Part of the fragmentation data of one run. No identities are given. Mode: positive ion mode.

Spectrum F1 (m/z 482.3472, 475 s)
89.0597(5.7)
133.0852(5.2)
166.0881(4.7)
188.1098(4.6)
267.2657(9.2)
311.2948(100.0)
312.2982(14.8)

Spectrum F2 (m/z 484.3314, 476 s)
89.0589(10.5)
267.2723(5.3)
311.2956(100.0)
312.2990(33.7)
313.2979(4.7)

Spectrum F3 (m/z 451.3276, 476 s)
89.0583(23.6)
133.0846(26.8)
177.1102(9.6)
267.2643(6.6)
311.2939(100.0)
312.2953(18.9)

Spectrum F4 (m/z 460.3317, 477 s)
89.0595(16.0)
97.0984(6.1)
123.1179(9.5)
133.0851(11.3)
227.1959(8.2)
267.2672(13.9)
283.2589(17.4)
300.0648(6.1)
311.2928(100.0)
312.2981(20.1)

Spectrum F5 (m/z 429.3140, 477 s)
89.0584(35.7)
123.1148(8.8)
133.0842(40.0)
155.0995(6.8)
171.1367(6.9)
177.1103(17.0)
221.1360(5.7)
267.2687(13.2)
311.2958(100.0)
312.2988(22.3)

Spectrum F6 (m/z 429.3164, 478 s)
85.1009(9.3)
89.0579(26.5)
97.1035(13.9)
133.0849(44.9)
177.1182(11.4)
267.2747(10.6)
274.9721(8.6)
311.2929(100.0)
312.2995(14.4)
383.2126(8.6)

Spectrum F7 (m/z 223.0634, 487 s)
114.9476(47.3)
137.9660(49.1)
149.1349(38.6)
163.0607(49.1)
180.9826(50.9)
190.9951(49.1)
192.9923(45.6)
200.9742(43.9)
207.0319(100.0)
209.0059(38.6)

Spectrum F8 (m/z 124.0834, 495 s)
83.0576(8.6)
124.0862(100.0)

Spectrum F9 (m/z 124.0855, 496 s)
83.0632(7.6)
124.0865(100.0)

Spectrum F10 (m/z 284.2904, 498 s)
79.0541(51.1)
85.0925(62.3)
99.1229(100.0)
124.1197(62.3)
151.0767(55.6)
163.1453(48.9)
227.2063(95.6)
259.9031(55.6)
264.2781(64.5)
265.2518(53.3)

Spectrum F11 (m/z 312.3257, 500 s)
82.0644(3.2)
85.1017(4.0)
88.0753(4.9)
181.1204(5.6)
209.1122(5.3)
231.8548(3.2)
268.2956(3.9)
284.0982(3.3)
293.2816(4.6)
312.3224(100.0)

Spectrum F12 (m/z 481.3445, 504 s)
81.0345(31.9)
87.0433(100.0)
111.1226(63.9)
179.1075(40.3)
199.1637(40.3)
243.1106(27.8)
260.0620(33.3)
281.1768(38.9)
302.3340(27.8)
359.2847(30.6)

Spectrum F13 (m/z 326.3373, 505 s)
84.0792(5.8)
95.0835(6.9)
220.8876(4.4)
233.8988(9.2)
267.2893(5.5)
284.2927(15.4)
285.2781(8.3)
326.3368(100.0)

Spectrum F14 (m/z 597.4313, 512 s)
87.0427(7.4)
117.0888(12.5)
173.1537(6.7)
227.1999(100.0)
310.3141(4.3)
312.2967(5.6)
595.3585(6.5)
595.4227(6.7)
595.4536(5.7)
595.8780(9.2)

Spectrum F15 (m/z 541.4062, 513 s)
87.0412(10.8)
99.0425(3.0)
117.0914(3.4)
225.0538(3.6)
227.1966(4.8)
282.2801(7.7)
516.3658(3.6)
538.5315(9.8)
539.3850(5.5)
541.4077(100.0)

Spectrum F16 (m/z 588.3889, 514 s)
115.1119(5.7)
117.0906(22.6)
175.1337(11.6)
199.1626(5.6)
227.2004(100.0)
228.2016(16.7)
311.2995(10.4)
585.4376(6.4)
586.4069(7.7)
588.3868(31.8)

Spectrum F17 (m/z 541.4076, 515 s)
87.0416(15.8)
133.0841(4.3)
203.1279(6.1)
227.1991(9.9)
256.2634(5.6)
282.2819(4.9)
283.2836(6.1)
538.5446(4.3)
539.5298(6.3)
541.4070(100.0)

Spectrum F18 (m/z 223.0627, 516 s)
119.0470(26.5)
153.9765(31.3)
156.9819(41.0)
178.9538(21.7)
182.9617(22.9)
191.0026(62.6)
200.9704(31.3)
207.0435(32.5)
209.0163(41.0)
223.0663(100.0)

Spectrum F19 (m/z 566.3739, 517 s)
89.0594(8.6)
117.0494(13.2)
117.0884(10.7)
227.1998(97.4)
228.2016(10.0)
256.2339(8.6)
282.2804(10.3)
310.3106(8.0)
563.8909(8.9)
566.3746(100.0)

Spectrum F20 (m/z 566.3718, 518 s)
115.0721(5.3)
227.1996(39.9)
228.2059(5.0)
282.2769(7.5)
283.2628(7.6)
283.2820(6.5)
310.3083(10.1)
563.3241(5.3)
563.8913(9.9)
566.3721(100.0)

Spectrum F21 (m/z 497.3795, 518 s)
83.0846(4.0)
127.1178(5.8)
267.1791(6.3)
364.7407(7.0)
375.2581(4.3)
377.3738(3.9)
381.9980(4.0)
451.1521(4.2)
494.5668(12.9)
497.3816(100.0)

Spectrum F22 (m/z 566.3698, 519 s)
227.2019(26.1)
282.2788(18.3)
283.2610(21.6)
299.3067(11.3)
310.3073(19.8)
327.3385(7.5)
563.3770(7.3)
563.8996(10.3)
564.4028(10.2)
566.3695(100.0)

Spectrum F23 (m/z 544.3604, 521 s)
89.0586(12.9)
117.0896(18.4)
171.1367(15.6)
227.1967(17.3)
233.1735(11.3)
301.1397(11.3)
362.8565(11.3)
541.5345(10.9)
542.3816(10.9)
544.3586(100.0)

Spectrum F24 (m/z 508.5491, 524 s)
101.0595(2.7)
133.0829(3.4)
209.1523(2.9)
227.2009(15.6)
228.1982(2.6)
256.2625(8.3)
283.2711(3.2)
328.1967(2.6)
506.3000(6.6)
508.5451(100.0)

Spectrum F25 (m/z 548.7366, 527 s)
99.0790(19.0)
117.0896(100.0)
146.1135(18.6)
171.1362(29.1)
175.1328(62.4)
176.1374(18.3)
199.1728(20.7)
227.2000(22.6)
233.1730(19.8)
255.2325(33.1)

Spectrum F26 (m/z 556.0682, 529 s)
99.0791(8.6)
117.0902(100.0)
175.1332(76.8)
186.1253(43.3)
215.1474(16.3)
227.1998(12.9)
233.1741(20.9)
244.1691(14.4)
273.1912(10.9)
429.2837(11.0)

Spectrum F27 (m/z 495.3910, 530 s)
87.0467(7.6)
98.9822(100.0)
267.1716(25.8)
279.0521(6.8)
338.3377(7.0)
345.6841(9.0)
435.3584(33.2)
450.3296(7.9)
459.7708(7.6)
493.5452(13.3)

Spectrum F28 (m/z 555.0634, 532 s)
81.0307(43.4)
108.0854(20.2)
117.0899(100.0)
137.1047(20.8)
175.1337(39.7)
186.1260(22.6)
227.2015(21.7)
233.1754(34.3)
291.2172(37.3)
429.2765(21.1)

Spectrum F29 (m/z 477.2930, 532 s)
98.9832(100.0)
116.9920(12.6)
267.1711(16.8)
435.3564(15.2)

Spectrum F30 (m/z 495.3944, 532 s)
98.9828(100.0)
99.0224(5.6)
177.1175(11.2)
183.1796(6.4)
187.0419(5.6)
255.2404(5.8)
267.1807(21.7)
435.3702(18.2)
457.3454(20.0)
482.9507(5.8)

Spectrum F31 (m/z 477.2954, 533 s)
98.9829(100.0)
116.9932(9.7)
267.1684(16.5)
309.1024(5.1)
435.3599(18.2)
436.3610(5.4)

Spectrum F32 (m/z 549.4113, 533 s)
92.9306(12.1)
98.9826(13.7)
117.0903(100.0)
137.1050(23.2)
146.1125(14.6)
166.1274(13.9)
175.1309(47.5)
204.1530(21.6)
233.1716(39.1)
311.2895(13.5)

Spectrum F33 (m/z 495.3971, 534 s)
98.9841(100.0)
123.1238(7.7)
177.1144(6.5)
267.1700(17.7)
285.1848(7.5)
297.1634(8.3)
345.6765(7.9)
435.3625(25.3)
436.3664(6.9)
457.3402(16.3)

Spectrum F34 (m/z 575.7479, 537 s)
99.0811(32.6)
117.0896(86.4)
175.1323(100.0)
186.1237(60.8)
215.1440(24.6)
233.1752(25.9)
262.1939(20.6)
273.1909(36.5)
411.0679(20.3)
573.3484(22.9)

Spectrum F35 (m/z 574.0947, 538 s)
81.0298(28.3)
87.0450(19.9)
101.0946(17.1)
117.0901(100.0)
175.1332(86.9)
186.1239(22.7)
233.1765(32.4)
240.8342(17.1)
487.3129(18.1)
571.4196(19.0)

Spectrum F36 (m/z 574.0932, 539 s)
81.0294(18.2)
87.0422(30.0)
117.0897(100.0)
175.1312(97.9)
186.1168(29.5)
215.1431(35.9)
233.1733(90.9)
244.1494(18.8)
571.3987(20.1)
571.4224(20.4)

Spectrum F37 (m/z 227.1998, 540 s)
83.0806(5.1)
97.0970(7.6)
103.0517(10.8)
111.1125(7.6)
167.1014(8.2)
184.2103(7.4)
191.1819(6.5)
198.1341(5.1)
209.1180(6.2)
227.1976(100.0)

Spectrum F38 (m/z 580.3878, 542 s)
117.0920(23.6)
186.1193(20.7)
227.2018(29.5)
244.1671(34.1)
255.2276(73.1)
256.2354(32.5)
273.1870(23.9)
282.2784(26.9)
324.2869(56.1)
580.3893(100.0)

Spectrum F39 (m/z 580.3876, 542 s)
81.0303(13.2)
117.0899(25.3)
175.1308(14.1)
186.1228(13.0)
227.1998(28.3)
255.2331(25.2)
273.1839(14.8)
282.2785(13.6)
324.2940(24.0)
580.3904(100.0)

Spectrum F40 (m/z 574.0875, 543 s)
117.0894(100.0)
118.0948(13.8)
175.1320(84.4)
186.1225(17.2)
215.1438(15.6)
233.1738(54.9)
234.1759(14.6)
244.1655(14.9)
263.1987(15.1)
571.4051(20.0)

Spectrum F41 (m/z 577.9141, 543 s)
81.0301(33.6)
117.0902(76.3)
175.1331(100.0)
186.1228(82.0)
215.1455(54.9)
233.1719(48.7)
255.2341(47.8)
282.2795(56.4)
291.2204(29.4)
575.3804(34.2)

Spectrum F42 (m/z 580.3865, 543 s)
81.0284(8.8)
115.0797(5.8)
117.0910(16.7)
215.1423(9.2)
227.2003(11.4)
233.1705(7.1)
255.2296(17.9)
313.1992(5.6)
324.2827(7.1)
580.3878(100.0)

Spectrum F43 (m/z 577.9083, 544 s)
117.0888(100.0)
118.0918(30.3)
175.1331(52.5)
227.1981(23.3)
233.1783(23.3)
255.2306(28.1)
273.1906(25.8)
302.2122(37.2)
575.3784(33.6)
576.3790(26.4)

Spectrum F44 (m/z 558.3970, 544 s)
89.0563(35.1)
117.0909(62.4)
124.0384(22.1)
124.0846(77.9)
146.1086(22.7)
166.1344(23.4)
227.2016(100.0)
256.2311(24.7)
539.2462(22.7)
556.3935(26.6)

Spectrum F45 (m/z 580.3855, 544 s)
99.0798(9.9)
117.0881(16.3)
177.1115(9.1)
227.2102(13.4)
255.2328(11.6)
280.2596(7.9)
282.2860(10.4)
283.2595(7.5)
409.2690(7.9)
580.3879(100.0)

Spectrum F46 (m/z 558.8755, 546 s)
124.0840(58.6)
166.1294(30.5)
247.0465(21.8)
261.1741(18.6)
291.2147(27.3)
505.3161(15.5)
538.0952(16.8)
556.3962(29.1)
557.3683(36.8)
558.8686(100.0)

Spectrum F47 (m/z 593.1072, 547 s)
81.0297(21.0)
117.0900(100.0)
175.1298(81.3)
215.1490(33.2)
233.1705(24.4)
273.1908(17.6)
310.3106(47.1)
311.3044(29.2)
429.2856(20.7)
589.5536(23.7)

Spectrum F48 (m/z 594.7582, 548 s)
81.0291(36.6)
99.0784(23.8)
117.0897(100.0)
175.1328(53.4)
186.1228(47.9)
215.1464(45.9)
233.1735(44.4)
291.2170(35.1)
309.3257(39.1)
310.3060(37.1)

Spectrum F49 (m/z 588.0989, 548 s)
87.0425(20.5)
101.0613(10.0)
115.0756(10.2)
117.0899(62.3)
137.1050(11.2)
146.1128(20.8)
175.1326(100.0)
231.1580(9.9)
233.1734(25.2)
310.3081(11.9)

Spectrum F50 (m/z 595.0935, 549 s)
81.0294(18.3)
87.0450(19.4)
117.0899(100.0)
175.1326(38.9)
186.1232(26.4)
233.1766(18.4)
244.1649(19.4)
291.2148(15.7)
310.3090(21.1)
311.3051(13.9)

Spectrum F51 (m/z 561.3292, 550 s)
281.2954(14.0)
282.2798(100.0)
299.3051(16.2)
309.3233(16.5)
310.3101(75.8)
311.3169(5.0)
327.3379(17.4)
367.3579(11.5)
559.3768(21.1)
561.3241(15.1)

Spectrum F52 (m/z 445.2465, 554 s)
98.9810(25.9)
149.0248(54.6)
167.0301(30.5)
178.0596(28.7)
225.0470(29.6)
399.2506(30.5)
415.1958(25.9)
443.2563(40.7)
443.2967(50.0)
443.3292(100.0)

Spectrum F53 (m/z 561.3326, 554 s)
115.0822(15.6)
117.0894(14.9)
124.0839(28.5)
227.1944(22.7)
281.2930(22.7)
282.2801(94.6)
283.2650(18.5)
310.3114(100.0)
559.3383(16.5)
559.3774(88.4)

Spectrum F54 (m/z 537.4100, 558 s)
87.0416(21.0)
98.9825(16.1)
100.0724(16.4)
198.9117(29.7)
256.2408(18.7)
281.2947(22.7)
282.2781(66.3)
283.2881(19.5)
299.3075(30.9)
537.4103(100.0)

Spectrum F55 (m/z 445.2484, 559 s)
81.0710(18.3)
121.0910(19.7)
123.1188(19.7)
145.0641(19.0)
203.1071(16.2)
286.2162(22.5)
399.2326(100.0)
442.4247(19.0)
443.3068(57.1)
443.3396(89.5)

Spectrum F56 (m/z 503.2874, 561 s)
191.1786(50.0)
281.0356(55.4)
291.2151(42.9)
311.2993(41.1)
360.2302(50.0)
456.2030(50.0)
457.2709(42.9)
459.2649(41.1)
501.3123(75.0)
501.3624(100.0)

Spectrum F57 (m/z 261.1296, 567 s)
162.0979(6.1)
246.0224(4.4)
261.1299(100.0)

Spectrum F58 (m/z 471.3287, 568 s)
98.9830(8.2)
165.0737(6.2)
183.1129(8.0)
251.0399(6.9)
284.2143(8.4)
295.2053(6.0)
411.1768(5.8)
455.3617(8.2)
468.5409(6.2)
471.3281(100.0)

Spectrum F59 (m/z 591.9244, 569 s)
87.0425(16.6)
215.1441(16.6)
227.1972(18.6)
283.2696(16.6)
309.3371(23.3)
310.3087(100.0)
311.3121(15.0)
327.3333(26.9)
589.3595(26.9)
589.4276(19.0)

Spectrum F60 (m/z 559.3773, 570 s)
87.0429(4.7)
124.0838(16.6)
219.1505(5.3)
235.1689(4.7)
516.3250(7.4)
539.5222(4.5)
556.5432(5.7)
557.3648(5.1)
557.4734(5.4)
559.3828(100.0)

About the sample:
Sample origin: Homo sapiens
Instrument: maXis
Study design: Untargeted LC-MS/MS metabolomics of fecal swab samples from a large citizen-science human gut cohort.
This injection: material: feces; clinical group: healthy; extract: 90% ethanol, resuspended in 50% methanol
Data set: AmericanGut3K dataset
Keywords: Fecal
